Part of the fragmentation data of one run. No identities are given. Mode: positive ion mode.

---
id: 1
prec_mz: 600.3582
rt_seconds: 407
Mz: [559.333, 560.332, 577.343, 578.346, 579.348, 595.353, 596.355]
abundance: [31, 9, 100, 38, 10, 26, 11]

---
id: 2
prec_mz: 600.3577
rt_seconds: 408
Mz: [559.331, 560.335, 577.342, 578.347, 579.344, 595.354, 596.351]
abundance: [26, 8, 100, 38, 8, 38, 16]

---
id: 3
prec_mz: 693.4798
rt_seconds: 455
Mz: [693.477]
abundance: [100]

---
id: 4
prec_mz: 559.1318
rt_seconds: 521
Mz: [207.033, 223.064, 225.060, 268.997, 281.051, 282.053, 287.003, 301.064, 355.073, 356.070, 357.067, 358.070, 359.069, 559.131]
abundance: [5, 12, 8, 7, 5, 4, 5, 7, 5, 4, 8, 5, 3, 100]

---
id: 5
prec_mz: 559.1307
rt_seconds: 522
Mz: [184.891, 223.062, 225.042, 226.061, 227.041, 281.049, 283.050, 301.063, 355.072, 357.070, 358.067, 559.134]
abundance: [6, 5, 7, 7, 7, 8, 8, 14, 7, 13, 6, 100]

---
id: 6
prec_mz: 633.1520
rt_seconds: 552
Mz: [223.066, 224.065, 225.041, 264.269, 286.013, 301.060, 324.980, 355.075, 356.072, 357.071, 358.067, 373.097, 431.087, 633.148]
abundance: [5, 3, 2, 3, 3, 3, 2, 6, 5, 20, 4, 4, 2, 100]

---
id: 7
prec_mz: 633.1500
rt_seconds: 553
Mz: [223.064, 224.064, 225.057, 268.997, 283.050, 285.007, 287.012, 343.015, 355.071, 356.073, 357.068, 358.066, 373.099, 633.150]
abundance: [6, 3, 4, 4, 4, 4, 3, 2, 5, 5, 13, 3, 3, 100]

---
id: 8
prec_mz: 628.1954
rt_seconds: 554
Mz: [223.064, 224.064, 225.044, 226.044, 267.001, 281.050, 285.012, 299.063, 341.019, 355.070, 356.072, 357.070, 359.030, 371.102]
abundance: [53, 12, 26, 11, 14, 16, 41, 42, 16, 100, 37, 18, 24, 14]

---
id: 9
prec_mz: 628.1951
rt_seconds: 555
Mz: [223.064, 224.070, 225.042, 226.040, 266.999, 281.052, 285.010, 299.064, 300.064, 355.070, 356.070, 357.068, 359.033, 371.098]
abundance: [71, 14, 28, 13, 26, 25, 48, 36, 19, 100, 30, 13, 22, 15]

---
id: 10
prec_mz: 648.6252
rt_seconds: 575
Mz: [184.891, 252.269, 264.271, 265.272, 282.279, 284.820, 631.615, 645.494, 645.600, 646.621]
abundance: [9, 12, 100, 23, 22, 8, 6, 13, 7, 7]

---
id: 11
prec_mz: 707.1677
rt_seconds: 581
Mz: [149.046, 184.074, 223.065, 299.061, 301.061, 355.069, 356.070, 357.067, 358.071, 359.022, 361.031, 372.102, 373.098, 707.168]
abundance: [4, 17, 5, 5, 3, 5, 6, 8, 3, 3, 5, 2, 2, 100]

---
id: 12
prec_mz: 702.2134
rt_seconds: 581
Mz: [184.074, 223.064, 267.000, 281.052, 285.012, 299.062, 341.014, 355.070, 356.072, 357.068, 359.028, 360.030, 371.101, 429.087]
abundance: [35, 41, 15, 22, 33, 46, 19, 100, 46, 24, 40, 15, 33, 22]

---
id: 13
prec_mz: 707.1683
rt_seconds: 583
Mz: [184.074, 223.062, 225.062, 287.003, 299.073, 301.064, 355.068, 356.076, 357.067, 358.064, 359.031, 361.025, 431.089, 707.169]
abundance: [19, 7, 4, 4, 3, 4, 6, 6, 10, 3, 4, 4, 4, 100]

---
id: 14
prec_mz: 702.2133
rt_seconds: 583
Mz: [184.074, 223.062, 225.044, 281.053, 285.011, 299.064, 341.020, 355.070, 356.071, 357.069, 359.029, 360.029, 371.101, 429.084]
abundance: [69, 27, 16, 17, 13, 26, 16, 100, 33, 14, 39, 11, 27, 18]

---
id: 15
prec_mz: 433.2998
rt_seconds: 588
Mz: [164.988, 179.002, 180.002, 180.980, 194.997, 195.995, 196.976, 197.011, 198.990, 210.991, 213.006, 214.988, 229.002, 281.104]
abundance: [24, 100, 27, 37, 66, 17, 35, 56, 22, 37, 66, 25, 59, 14]

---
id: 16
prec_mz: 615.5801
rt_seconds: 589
Mz: [284.818, 615.582]
abundance: [6, 100]

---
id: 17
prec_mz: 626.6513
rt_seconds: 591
Mz: [190.901, 264.269, 265.274, 282.284, 289.944, 415.975, 456.991, 477.991, 478.994, 541.012, 542.010, 623.033, 624.034, 625.037]
abundance: [8, 16, 14, 6, 5, 7, 6, 11, 11, 13, 9, 100, 62, 9]

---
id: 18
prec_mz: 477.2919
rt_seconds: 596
Mz: [137.009, 147.119, 253.043, 254.045, 271.054, 309.105, 310.106, 327.117, 363.170, 365.168, 366.172, 461.265]
abundance: [6, 10, 100, 13, 9, 66, 7, 5, 7, 43, 14, 8]

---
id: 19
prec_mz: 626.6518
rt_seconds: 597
Mz: [190.901, 264.269, 265.274, 413.970, 416.985, 477.997, 478.994, 540.004, 541.010, 559.022, 622.022, 623.033, 624.034, 625.037]
abundance: [8, 14, 10, 7, 6, 7, 7, 6, 10, 7, 6, 100, 61, 17]

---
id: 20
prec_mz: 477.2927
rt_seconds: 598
Mz: [91.056, 121.017, 147.114, 161.130, 251.046, 253.044, 254.048, 307.112, 309.105, 310.113, 363.170, 365.168, 366.169, 461.262]
abundance: [8, 6, 7, 6, 6, 100, 14, 10, 48, 6, 10, 34, 5, 6]

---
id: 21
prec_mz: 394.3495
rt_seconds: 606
Mz: [134.096, 149.022, 251.176, 323.265, 394.349]
abundance: [14, 5, 4, 10, 100]

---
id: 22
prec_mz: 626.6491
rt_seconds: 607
Mz: [190.901, 264.269, 265.272, 290.937, 415.971, 476.999, 477.988, 540.002, 541.006, 542.009, 622.919, 623.031, 624.034, 625.039]
abundance: [7, 10, 5, 5, 5, 6, 7, 11, 18, 6, 5, 100, 73, 10]

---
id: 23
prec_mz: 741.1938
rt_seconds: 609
Mz: [147.065, 149.046, 167.055, 221.085, 225.045, 239.095, 281.051, 299.062, 300.063, 341.021, 344.977, 355.070, 359.031, 415.038]
abundance: [24, 49, 23, 25, 21, 45, 79, 100, 30, 26, 22, 40, 69, 41]

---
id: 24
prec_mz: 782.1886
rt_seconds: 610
Mz: [223.064, 224.067, 283.045, 285.008, 299.068, 343.018, 355.068, 356.074, 357.068, 358.066, 360.033, 373.098, 431.086, 782.186]
abundance: [8, 5, 5, 6, 9, 5, 7, 12, 15, 5, 5, 5, 8, 100]

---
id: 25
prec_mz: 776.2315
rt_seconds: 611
Mz: [223.064, 225.044, 281.054, 285.012, 297.082, 299.062, 341.016, 355.071, 356.072, 357.069, 359.029, 371.101, 372.102, 429.090]
abundance: [27, 12, 11, 19, 10, 53, 20, 100, 30, 19, 26, 37, 10, 19]

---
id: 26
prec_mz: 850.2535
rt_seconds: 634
Mz: [149.045, 223.064, 267.000, 281.051, 285.012, 299.064, 341.019, 355.071, 356.073, 357.069, 359.031, 371.101, 429.089, 445.120]
abundance: [9, 20, 9, 10, 14, 29, 16, 100, 32, 18, 23, 30, 19, 14]

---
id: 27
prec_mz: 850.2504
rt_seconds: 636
Mz: [223.064, 281.050, 285.010, 299.062, 341.018, 355.071, 356.071, 357.071, 359.030, 360.030, 371.102, 372.103, 429.089, 445.117]
abundance: [21, 16, 19, 27, 15, 100, 37, 21, 26, 12, 35, 16, 26, 14]

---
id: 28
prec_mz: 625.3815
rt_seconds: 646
Mz: [475.993, 477.990, 540.006, 558.017, 622.029, 623.031]
abundance: [4, 7, 16, 5, 100, 27]

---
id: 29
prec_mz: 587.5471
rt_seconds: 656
Mz: [302.249, 308.294, 310.315, 455.987, 558.020, 585.441, 587.546]
abundance: [10, 5, 6, 5, 15, 5, 100]

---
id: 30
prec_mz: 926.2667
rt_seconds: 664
Mz: [223.065, 281.050, 299.064, 341.018, 355.071, 356.072, 357.069, 359.028, 360.031, 371.102, 372.103, 429.090, 430.088, 445.120]
abundance: [18, 13, 25, 19, 100, 32, 21, 35, 11, 54, 18, 36, 13, 15]

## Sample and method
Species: Acinonyx jubatus
Mass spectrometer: maXis
Study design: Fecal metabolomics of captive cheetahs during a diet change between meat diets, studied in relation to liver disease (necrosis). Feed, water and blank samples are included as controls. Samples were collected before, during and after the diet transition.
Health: healthy
Material: feces
Method: C18 positive ESI maXis
Treatment: original diet (Special Beef)
Dataset: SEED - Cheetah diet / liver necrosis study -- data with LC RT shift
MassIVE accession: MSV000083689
